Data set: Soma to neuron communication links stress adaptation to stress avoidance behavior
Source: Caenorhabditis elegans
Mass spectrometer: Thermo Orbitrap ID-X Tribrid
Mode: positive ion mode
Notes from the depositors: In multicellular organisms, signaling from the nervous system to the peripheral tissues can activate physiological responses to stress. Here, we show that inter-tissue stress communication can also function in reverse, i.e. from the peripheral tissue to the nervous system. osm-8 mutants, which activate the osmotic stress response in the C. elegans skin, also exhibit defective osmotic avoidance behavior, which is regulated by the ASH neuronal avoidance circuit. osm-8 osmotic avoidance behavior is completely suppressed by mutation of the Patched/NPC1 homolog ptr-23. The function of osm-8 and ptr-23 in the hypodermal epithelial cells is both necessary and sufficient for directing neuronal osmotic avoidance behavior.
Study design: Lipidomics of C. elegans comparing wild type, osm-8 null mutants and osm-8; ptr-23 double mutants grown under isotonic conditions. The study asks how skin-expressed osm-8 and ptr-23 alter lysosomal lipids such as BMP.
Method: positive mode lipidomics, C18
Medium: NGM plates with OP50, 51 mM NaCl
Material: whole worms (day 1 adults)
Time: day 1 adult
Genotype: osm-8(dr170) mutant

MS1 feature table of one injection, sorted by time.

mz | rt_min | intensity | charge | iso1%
849.6934 | 20.56 | 2.7e5 | - | -
899.7094 | 20.56 | 2.7e5 | 1 | 81
476.3215 | 20.56 | 2.6e5 | - | -
750.7692 | 20.56 | 1.5e5 | - | -
418.2798 | 20.58 | 3.2e5 | - | -
338.3417 | 20.58 | 1.6e5 | - | -
451.3093 | 20.58 | 9.6e4 | - | -
913.7242 | 20.61 | 5.2e5 | 1 | 54
666.6406 | 20.61 | 1.9e5 | - | -
294.2062 | 20.61 | 1.5e5 | - | -
374.2900 | 20.61 | 1.3e5 | - | -
494.2958 | 20.61 | 1.1e5 | - | -
837.6930 | 20.64 | 7.3e5 | 1 | 46
811.6784 | 20.64 | 6.0e5 | 1 | 57
700.6266 | 20.64 | 3.5e5 | - | -
461.3665 | 20.64 | 1.4e5 | - | -
530.3683 | 20.64 | 1.3e5 | - | -
408.3681 | 20.64 | 1.3e5 | - | -
415.2113 | 20.64 | 1.3e5 | - | -
436.2902 | 20.64 | 1.1e5 | - | -
734.7017 | 20.66 | 9.1e5 | 1 | 42
749.7120 | 20.66 | 8.1e5 | - | -
863.7088 | 20.66 | 4.4e5 | 1 | 60
1012.8652 | 20.66 | 3.1e5 | - | -
1004.8636 | 20.66 | 3.0e5 | - | -
1018.8783 | 20.66 | 2.8e5 | - | -
875.7095 | 20.66 | 2.7e5 | 1 | 79
444.2954 | 20.66 | 2.1e5 | - | -
664.4571 | 20.66 | 1.1e5 | - | -
764.5737 | 20.69 | 6.5e5 | 1 | 66
852.8012 | 20.69 | 6.4e5 | 1 | 76
751.5614 | 20.69 | 4.1e5 | - | -
889.7237 | 20.69 | 3.8e5 | - | -
927.7406 | 20.69 | 1.9e5 | - | -
474.3058 | 20.69 | 1.8e5 | - | -
645.4976 | 20.69 | 1.5e5 | - | -
799.6775 | 20.69 | 1.3e5 | - | -
825.6939 | 20.71 | 5.7e5 | 1 | 69
901.7246 | 20.71 | 2.8e5 | 1 | 38
988.8297 | 20.71 | 2.2e5 | - | -
460.3266 | 20.71 | 2.2e5 | - | -
448.3267 | 20.71 | 2.1e5 | - | -
374.2172 | 20.71 | 1.1e5 | - | -
748.7175 | 20.74 | 6.0e5 | - | -
274.1648 | 20.74 | 1.7e5 | - | -
557.4451 | 20.74 | 1.7e5 | - | -
458.4202 | 20.74 | 1.3e5 | - | -
472.3267 | 20.74 | 1.2e5 | - | -
414.3212 | 20.74 | 1.2e5 | - | -
804.8164 | 20.76 | 7.8e5 | 1 | 49
766.7635 | 20.76 | 4.4e5 | - | -
696.6861 | 20.76 | 4.2e5 | - | -
280.1622 | 20.76 | 1.9e5 | - | -
508.3476 | 20.76 | 1.9e5 | - | -
497.4241 | 20.76 | 1.3e5 | - | -
428.3003 | 20.76 | 1.3e5 | - | -
486.3423 | 20.76 | 1.2e5 | - | -
472.3631 | 20.76 | 1.1e5 | - | -
915.7368 | 20.79 | 1.9e5 | - | -
478.3373 | 20.79 | 1.2e5 | - | -
578.3895 | 20.79 | 1.2e5 | - | -
438.3788 | 20.81 | 3.9e5 | - | -
371.3154 | 20.81 | 1.5e5 | - | -
903.7402 | 20.81 | 1.4e5 | - | -
522.3632 | 20.81 | 1.1e5 | - | -
877.7247 | 20.84 | 4.2e5 | 1 | 73
444.3317 | 20.84 | 1.5e5 | - | -
732.5468 | 20.84 | 1.3e5 | - | -
1020.8944 | 20.87 | 5.7e5 | 1 | 79
867.8178 | 20.87 | 4.1e5 | - | -
977.8329 | 20.87 | 2.3e5 | - | -
571.4607 | 20.87 | 2.2e5 | - | -
442.3160 | 20.87 | 1.2e5 | - | -
549.4872 | 20.89 | 1.9e5 | - | -
719.6905 | 20.92 | 7.0e5 | - | -
694.6703 | 20.92 | 3.5e5 | - | -
688.5202 | 20.92 | 2.1e5 | - | -
881.8351 | 20.94 | 7.7e5 | - | -
853.7243 | 20.94 | 5.6e5 | 1 | 75
764.7489 | 20.94 | 4.1e5 | - | -
746.5623 | 20.94 | 1.8e5 | - | -
1008.8934 | 20.97 | 7.9e5 | 1 | 72
860.8389 | 20.97 | 7.9e5 | - | -
865.7246 | 20.99 | 8.1e5 | 1 | 53
575.5028 | 20.99 | 2.6e5 | - | -
924.8237 | 21.02 | 8.4e5 | 1 | 59
879.7403 | 21.02 | 8.0e5 | 1 | 65
385.3462 | 21.02 | 2.7e5 | - | -
841.7241 | 21.02 | 2.5e5 | - | -
439.3821 | 21.02 | 1.4e5 | - | -
518.3684 | 21.02 | 9.7e4 | - | -
874.8409 | 21.05 | 9.6e5 | - | -
895.8510 | 21.05 | 5.6e5 | - | -
978.8470 | 21.05 | 3.2e5 | 1 | 67
680.4798 | 21.07 | 1.3e5 | - | -
526.4311 | 21.10 | 7.0e5 | - | -
468.3893 | 21.10 | 5.1e5 | - | -
888.7549 | 21.10 | 4.4e5 | - | -
496.4206 | 21.10 | 4.1e5 | 1 | 51
908.8050 | 21.10 | 2.3e5 | - | -
862.8400 | 21.12 | 8.2e5 | - | -
968.8631 | 21.12 | 7.1e5 | - | -
1010.9096 | 21.12 | 6.8e5 | 1 | 77
867.7406 | 21.12 | 6.4e5 | 1 | 53
1024.9250 | 21.12 | 4.5e5 | - | -
1023.9130 | 21.12 | 2.6e5 | - | -
909.8652 | 21.15 | 7.1e5 | - | -
881.7553 | 21.15 | 6.0e5 | 1 | 49
383.3306 | 21.15 | 2.5e5 | - | -
893.7559 | 21.17 | 6.0e5 | 1 | 50
556.4416 | 21.17 | 4.1e5 | 1 | 39
502.3162 | 21.17 | 2.2e5 | - | -
603.5346 | 21.17 | 2.1e5 | - | -
329.2467 | 21.17 | 1.8e5 | - | -
601.4714 | 21.17 | 1.6e5 | - | -
628.4992 | 21.20 | 3.0e5 | 1 | 37
716.5517 | 21.20 | 1.5e5 | - | -
922.8220 | 21.20 | 1.4e5 | - | -
952.8562 | 21.22 | 7.6e5 | 1 | 85
907.7712 | 21.22 | 5.9e5 | 1 | 62
896.8058 | 21.22 | 5.0e5 | 1 | 53
483.4085 | 21.22 | 2.1e5 | - | -
869.7543 | 21.22 | 1.6e5 | - | -
424.3631 | 21.25 | 2.6e5 | - | -
488.3948 | 21.25 | 1.3e5 | - | -
910.8216 | 21.28 | 7.3e5 | 1 | 63
969.8659 | 21.28 | 5.1e5 | - | -
923.8791 | 21.28 | 4.8e5 | 1 | 43
584.4729 | 21.28 | 3.5e5 | - | -
452.3944 | 21.28 | 2.9e5 | - | -
884.8053 | 21.28 | 2.7e5 | 1 | 64
503.3197 | 21.28 | 1.3e5 | - | -
966.8474 | 21.30 | 9.8e5 | 1 | 52
895.7719 | 21.30 | 7.0e5 | 1 | 65
937.8926 | 21.30 | 4.0e5 | 1 | 29
834.7905 | 21.30 | 3.5e5 | 1 | 67
1026.9406 | 21.30 | 2.5e5 | 1 | 88
615.4870 | 21.30 | 1.8e5 | - | -
1038.9410 | 21.30 | 1.7e5 | - | -
860.8063 | 21.33 | 8.5e5 | 1 | 69
980.8630 | 21.33 | 4.9e5 | 1 | 93
909.7874 | 21.33 | 3.6e5 | - | -
600.4678 | 21.33 | 3.5e5 | - | -
672.5254 | 21.33 | 2.2e5 | - | -
476.3216 | 21.33 | 1.3e5 | - | -
886.8219 | 21.35 | 8.8e5 | 1 | 70
872.8063 | 21.35 | 8.2e5 | 1 | 49
916.8924 | 21.35 | 5.7e5 | - | -
898.8215 | 21.35 | 4.4e5 | 1 | 77
921.7878 | 21.35 | 4.3e5 | - | -
527.4346 | 21.35 | 2.5e5 | - | -
1008.9173 | 21.35 | 1.2e5 | - | -
980.8881 | 21.38 | 5.1e5 | 1 | 66
912.8371 | 21.38 | 4.4e5 | 1 | 63
930.7984 | 21.38 | 3.5e5 | - | -
702.5358 | 21.38 | 2.5e5 | - | -
822.7904 | 21.38 | 2.2e5 | 1 | 38
923.7991 | 21.38 | 1.1e5 | - | -
900.8375 | 21.40 | 9.9e5 | 1 | 65
984.8950 | 21.40 | 8.9e5 | - | -
482.4049 | 21.40 | 6.2e5 | - | -
570.4573 | 21.40 | 5.6e5 | - | -
512.4154 | 21.40 | 4.6e5 | 1 | 30
540.4467 | 21.40 | 4.2e5 | - | -
936.8065 | 21.40 | 3.9e5 | - | -
924.8369 | 21.40 | 3.1e5 | 1 | 68
868.8210 | 21.40 | 2.5e5 | - | -
659.5132 | 21.40 | 1.8e5 | - | -
1040.9565 | 21.40 | 1.8e5 | 1 | 52
778.7643 | 21.40 | 1.3e5 | - | -
261.1484 | 21.40 | 1.3e5 | - | -
898.7896 | 21.40 | 1.2e5 | - | -
664.4567 | 21.43 | 9.9e4 | - | -
1316.2952 | 21.45 | 5.4e5 | 1 | 96
994.8794 | 21.45 | 3.0e5 | 1 | 75
266.2437 | 21.45 | 2.2e5 | - | -
252.2280 | 21.45 | 1.4e5 | - | -
836.8058 | 21.48 | 6.1e5 | 1 | 51
658.5097 | 21.48 | 4.1e5 | - | -
984.9305 | 21.48 | 1.2e5 | - | -
958.9145 | 21.51 | 5.4e5 | 1 | 94
972.9306 | 21.51 | 5.0e5 | 1 | 61
882.8393 | 21.51 | 2.1e5 | 1 | 28
920.9008 | 21.51 | 1.6e5 | 1 | 62
461.3665 | 21.51 | 1.2e5 | - | -
732.5465 | 21.51 | 1.2e5 | - | -
766.5807 | 21.51 | 1.2e5 | - | -
985.8962 | 21.53 | 9.9e5 | - | -
984.8948 | 21.53 | 9.2e5 | - | -
991.9443 | 21.53 | 7.6e5 | 1 | 37
928.8683 | 21.53 | 6.9e5 | 1 | 69
614.4835 | 21.53 | 4.6e5 | - | -
1042.9726 | 21.53 | 3.7e5 | 1 | 72
999.9121 | 21.53 | 3.1e5 | - | -
257.1681 | 21.53 | 2.9e5 | - | -
926.8529 | 21.53 | 2.5e5 | 1 | 70
996.8950 | 21.53 | 2.5e5 | 1 | 79
663.4531 | 21.53 | 1.9e5 | - | -
912.8072 | 21.53 | 1.7e5 | 1 | 29
911.8025 | 21.53 | 1.6e5 | - | -
940.8694 | 21.53 | 1.2e5 | 1 | 67
1010.9105 | 21.53 | 1.1e5 | - | -
644.4940 | 21.56 | 2.6e5 | - | -
393.2907 | 21.56 | 2.3e5 | - | -
577.5552 | 21.56 | 1.7e5 | - | -
386.3498 | 21.56 | 1.1e5 | - | -
960.9308 | 21.58 | 9.1e5 | 1 | 79
937.8190 | 21.58 | 3.1e5 | 1 | 58
874.7861 | 21.58 | 2.4e5 | - | -
881.7933 | 21.58 | 2.3e5 | - | -
896.8544 | 21.58 | 2.1e5 | - | -
806.7957 | 21.58 | 1.8e5 | - | -
415.2114 | 21.58 | 1.3e5 | - | -
863.7892 | 21.58 | 1.1e5 | - | -
1017.9605 | 21.61 | 9.5e5 | 1 | 36
464.3732 | 21.61 | 4.2e5 | 1 | 33
925.8191 | 21.61 | 1.4e5 | 1 | 52
591.5709 | 21.61 | 1.3e5 | - | -
1030.9707 | 21.63 | 6.9e5 | 1 | 75
998.9103 | 21.63 | 3.1e5 | - | -
284.2947 | 21.63 | 2.8e5 | - | -
951.8350 | 21.63 | 2.7e5 | 1 | 72
935.9170 | 21.63 | 1.6e5 | - | -
895.8087 | 21.63 | 1.6e5 | 1 | 57
1013.9280 | 21.63 | 1.2e5 | - | -
910.8673 | 21.63 | 1.2e5 | - | -
279.1589 | 21.66 | 9.1e5 | - | -
944.8998 | 21.66 | 5.5e5 | 1 | 75
256.2634 | 21.66 | 4.3e5 | 1 | 22
1005.9579 | 21.66 | 3.5e5 | 1 | 42
942.8848 | 21.66 | 3.4e5 | 1 | 77
986.9463 | 21.66 | 2.5e5 | 1 | 60
1000.9618 | 21.66 | 1.3e5 | - | -
1050.9417 | 21.66 | 1.2e5 | 1 | 61
957.8995 | 21.66 | 1.2e5 | - | -
949.9342 | 21.66 | 1.2e5 | - | -
879.8567 | 21.68 | 6.0e5 | 1 | 36
1019.9744 | 21.68 | 2.0e5 | 1 | 50
939.8347 | 21.68 | 1.6e5 | 1 | 66
930.8839 | 21.71 | 8.3e5 | 1 | 66
288.2532 | 21.71 | 7.3e5 | 1 | 19
965.8508 | 21.71 | 1.6e5 | 1 | 73
338.3416 | 21.71 | 1.1e5 | - | -
974.9458 | 21.73 | 3.7e5 | 1 | 71
988.9622 | 21.73 | 2.3e5 | 1 | 66
909.8245 | 21.73 | 2.1e5 | 1 | 82
280.1623 | 21.73 | 1.7e5 | - | -
1181.0625 | 21.73 | 1.2e5 | 1 | 103
1044.9889 | 21.76 | 3.0e5 | 1 | 73
834.8270 | 21.76 | 1.6e5 | - | -
979.8661 | 21.78 | 1.3e5 | 1 | 94
904.8317 | 21.78 | 1.1e5 | - | -
1059.0044 | 21.78 | 1.1e5 | 1 | 87
893.8724 | 21.81 | 5.3e5 | 1 | 33
920.8960 | 21.81 | 3.0e5 | 1 | 60
1015.9434 | 21.83 | 2.8e5 | - | -
991.9451 | 21.85 | 3.1e5 | 1 | 39
1263.1869 | 21.85 | 3.1e5 | 1 | 108
1028.9577 | 21.85 | 2.1e5 | 1 | 76
890.8166 | 21.85 | 1.5e5 | - | -
967.8665 | 21.85 | 1.1e5 | 1 | 65
1209.0938 | 21.89 | 1.3e5 | 1 | 87
1002.9422 | 21.94 | 9.8e5 | 1 | 72
1239.0983 | 21.94 | 2.7e5 | 1 | 94
1016.9577 | 21.98 | 6.4e5 | 1 | 77
1253.1147 | 21.98 | 1.5e5 | 1 | 99
1042.9733 | 21.99 | 2.1e5 | 1 | 89
920.8998 | 21.99 | 1.6e5 | - | -
1242.1174 | 22.03 | 9.9e4 | - | -
1005.9612 | 22.05 | 2.5e5 | 1 | 37
1019.9758 | 22.09 | 1.2e5 | - | -
1267.1300 | 22.11 | 1.4e5 | 1 | 85
1030.9734 | 22.13 | 5.6e5 | 1 | 77
1281.1458 | 22.13 | 1.0e5 | 1 | 94
1044.9889 | 22.17 | 4.4e5 | 1 | 79
1073.0211 | 22.17 | 1.2e5 | 1 | 82
948.9315 | 22.18 | 1.0e5 | 1 | 71
1163.0522 | 22.23 | 1.1e5 | 1 | 103
1032.9892 | 22.24 | 1.8e5 | 1 | 70
1059.0047 | 22.32 | 1.8e5 | 1 | 87
1073.0207 | 22.36 | 1.1e5 | 1 | 83
1191.0834 | 22.44 | 2.1e5 | 1 | 84
1219.1150 | 22.66 | 1.6e5 | 1 | 93
874.7856 | 22.66 | 1.4e5 | - | -
931.8510 | 22.66 | 1.0e5 | - | -
263.2692 | 23.28 | 2.6e5 | - | -
450.3574 | 24.42 | 1.7e5 | - | -
437.3453 | 25.40 | 5.7e5 | - | -
449.3371 | 26.11 | 5.4e5 | 1 | 31
414.2693 | 26.15 | 3.8e5 | 1 | 15
310.2351 | 26.15 | 2.0e5 | - | -
473.2643 | 26.15 | 1.3e5 | - | -
443.3339 | 26.29 | 1.0e5 | - | -
281.9520 | 26.35 | 3.4e5 | - | -
280.9541 | 26.37 | 5.5e5 | - | -
362.9572 | 26.37 | 4.9e5 | - | -
271.9728 | 26.37 | 3.3e5 | - | -
638.9986 | 26.37 | 3.0e5 | - | -
284.9722 | 26.37 | 2.8e5 | - | -
363.9550 | 26.37 | 2.8e5 | - | -
344.9844 | 26.37 | 2.4e5 | - | -
262.9814 | 26.37 | 2.4e5 | - | -
282.9496 | 26.37 | 2.2e5 | - | -
284.9932 | 26.37 | 1.7e5 | - | -
444.9602 | 26.37 | 1.7e5 | - | -
364.9526 | 26.37 | 1.6e5 | - | -
435.9789 | 26.37 | 1.2e5 | - | -
282.9776 | 26.37 | 1.1e5 | - | -
517.9820 | 26.37 | 1.1e5 | - | -
556.9956 | 26.39 | 4.1e5 | - | -
340.2342 | 26.39 | 3.2e5 | - | -
296.2080 | 26.39 | 2.9e5 | - | -
292.9595 | 26.42 | 1.5e5 | - | -
306.8516 | 26.47 | 1.5e5 | - | -
284.8696 | 26.47 | 1.1e5 | - | -
262.8877 | 26.47 | 1.1e5 | - | -
271.1149 | 26.52 | 2.0e5 | 1 | 16
297.1304 | 26.55 | 1.0e5 | - | -
265.1044 | 26.55 | 1.0e5 | - | -
285.1304 | 26.57 | 9.7e4 | - | -
269.1387 | 27.51 | 1.4e5 | - | -
269.1382 | 28.88 | 1.3e5 | - | -
